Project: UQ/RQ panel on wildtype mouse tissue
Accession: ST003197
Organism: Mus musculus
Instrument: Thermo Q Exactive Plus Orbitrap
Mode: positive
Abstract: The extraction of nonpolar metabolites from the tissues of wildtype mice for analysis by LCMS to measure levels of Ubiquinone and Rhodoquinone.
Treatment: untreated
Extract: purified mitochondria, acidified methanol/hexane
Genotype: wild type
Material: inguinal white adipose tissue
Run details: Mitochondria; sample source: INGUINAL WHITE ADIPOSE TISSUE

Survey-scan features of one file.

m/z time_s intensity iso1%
688.5 524 2.9e4 -
766.6 524 2.8e4 -
903.5 524 3.3e4 -
638.6 524 2.8e4 -
696.7 524 4.3e4 -
857.7 524 1.5e4 -
909.7 524 5.4e4 -
616.6 524 4.2e4 25
907.7 524 3.6e4 -
766.5 524 3.3e4 -
865.7 524 2.8e4 -
717.6 524 1.4e4 -
603.5 524 9.9e4 41
902.5 524 3.3e4 -
702.5 524 2.0e4 -
669.6 525 2.3e4 -
644.5 525 4.3e4 -
766.6 525 2.6e4 -
641.4 525 5.8e4 -
906.9 525 2.5e4 -
681.5 525 6.2e4 -
610.6 525 4.8e4 47
702.5 525 2.0e4 -
610.2 525 1.3e4 -
923.8 525 4.5e4 -
613.6 525 2.8e4 -
943.7 525 2.5e4 -
716.6 526 2.4e4 -
688.5 526 2.5e4 -
603.5 526 9.4e4 -
616.6 526 4.1e4 -
672.5 526 3.4e4 -
640.6 526 2.9e4 -
744.6 526 1.8e4 -
643.5 526 1.7e4 -
610.6 526 4.9e4 43
620.4 526 7.3e4 -
696.7 526 4.6e4 -
644.5 526 3.6e4 -
688.5 526 3.1e4 -
638.6 526 2.9e4 -
613.6 526 2.6e4 -
656.5 526 1.5e4 66
700.6 526 1.5e4 -
944.7 526 1.4e4 -
668.6 527 5.8e4 41
641.4 527 4.4e4 -
603.5 527 9.5e4 38
616.6 527 3.9e4 -
906.9 527 2.4e4 -
631.6 527 2.6e4 -
638.6 527 2.5e4 -
774.6 527 1.6e4 -
641.4 527 5.8e4 -
909.7 527 4.4e4 -
702.5 527 1.9e4 64
668.6 528 6.1e4 -
614.6 528 3.9e4 -
716.6 528 2.1e4 -
702.4 528 1.8e4 66
841.7 528 1.7e4 -
962.9 528 1.4e4 -
610.6 528 4.8e4 -
638.6 528 2.9e4 -
907.9 528 1.7e4 -
673.5 528 1.7e4 -
629.5 528 1.4e4 -
610.2 528 1.4e4 -
644.5 529 3.7e4 -
605.5 529 1.7e4 -
631.6 529 2.5e4 -
603.5 529 8.6e4 -
672.5 529 3.2e4 -
697.7 529 2.1e4 -
629.5 529 1.5e4 -
686.4 529 3.3e4 -
669.6 529 2.1e4 -
613.6 529 2.0e4 -
667.6 529 1.3e4 -
669.6 530 2.4e4 -
744.6 530 1.4e4 -
610.6 530 5.0e4 -
616.6 530 4.2e4 -
628.5 530 4.1e4 -
672.5 530 3.4e4 -
638.6 530 3.1e4 -
766.6 530 2.9e4 -
738.5 530 1.5e4 -
702.5 530 1.7e4 -
717.6 530 1.4e4 -
601.5 530 1.7e4 26
908.7 530 1.4e4 -
603.5 530 8.0e4 -
631.5 530 1.9e4 -
644.5 531 2.7e4 -
611.7 531 2.1e4 -
600.5 531 2.5e4 -
696.6 531 3.7e4 -
639.6 531 1.4e4 -
686.4 531 3.1e4 -
643.5 531 1.4e4 -
656.5 531 1.4e4 -
612.6 531 4.8e4 -
610.6 532 5.1e4 -
702.5 532 2.2e4 63
744.6 532 1.4e4 -
669.6 532 2.5e4 -
716.6 532 2.3e4 -
697.7 532 2.1e4 -
906.9 532 1.7e4 -
629.5 532 1.5e4 -
644.5 532 3.7e4 -
604.5 532 3.8e4 -
688.5 532 3.1e4 57
640.6 532 3.0e4 -
908.7 532 2.2e4 -
702.5 532 1.9e4 72
656.5 532 1.7e4 -
774.6 532 1.4e4 -
686.5 532 3.5e4 -
631.6 532 2.4e4 -
668.6 532 5.3e4 -
610.6 532 4.7e4 34
628.5 532 3.2e4 -
688.5 532 2.7e4 -
639.6 533 1.3e4 -
641.4 533 4.4e4 -
613.7 533 1.9e4 -
638.6 533 2.8e4 -
612.6 534 6.4e4 47
641.4 534 5.5e4 -
614.6 534 4.6e4 -
841.7 534 1.8e4 -
656.5 534 1.4e4 -
789.9 534 1.4e4 -
634.5 534 6.1e4 -
644.5 534 3.9e4 -
766.5 534 3.3e4 -
631.6 534 2.7e4 -
688.5 534 2.4e4 -
702.4 534 2.0e4 -
908.7 534 1.9e4 -
629.5 534 1.4e4 -
774.6 534 1.3e4 -
610.6 534 4.2e4 -
601.5 534 1.8e4 -
697.7 534 2.2e4 -
603.5 534 8.9e4 -
610.6 535 4.8e4 -
688.5 535 2.9e4 -
669.6 535 2.3e4 -
702.5 535 1.7e4 -
632.6 535 1.8e4 -
638.6 536 2.9e4 -
672.5 536 3.4e4 -
600.5 536 3.3e4 -
668.6 536 4.9e4 -
640.6 536 2.7e4 -
690.5 536 1.6e4 -
744.6 536 1.4e4 -
603.5 536 9.0e4 -
614.6 536 4.9e4 -
641.4 536 4.4e4 -
686.4 536 3.2e4 -
702.5 536 1.7e4 61
843.7 536 1.3e4 -
688.5 537 3.0e4 -
638.6 537 2.7e4 53
656.5 537 1.4e4 -
610.6 537 4.4e4 52
766.5 537 3.4e4 -
631.6 537 3.0e4 45
669.6 537 2.5e4 -
731.5 537 2.4e4 -
644.5 537 4.1e4 -
628.5 537 3.9e4 41
688.5 538 2.9e4 -
697.7 538 1.9e4 -
641.4 538 6.4e4 -
610.6 538 4.4e4 -
631.6 538 3.1e4 51
943.7 538 2.3e4 -
788.9 538 2.1e4 -
963.7 538 1.5e4 -
744.6 538 1.5e4 -
613.6 538 2.7e4 -
629.5 538 1.4e4 -
719.5 538 1.6e4 -
641.6 538 1.4e4 -
628.5 539 3.6e4 -
688.5 539 2.5e4 -
700.6 539 1.4e4 -
612.6 539 6.3e4 -
696.7 539 4.1e4 50
638.6 539 2.9e4 -
605.5 539 2.0e4 -
908.7 539 2.0e4 -
702.5 539 1.8e4 -
903.7 539 1.4e4 -
775.6 539 1.6e4 -
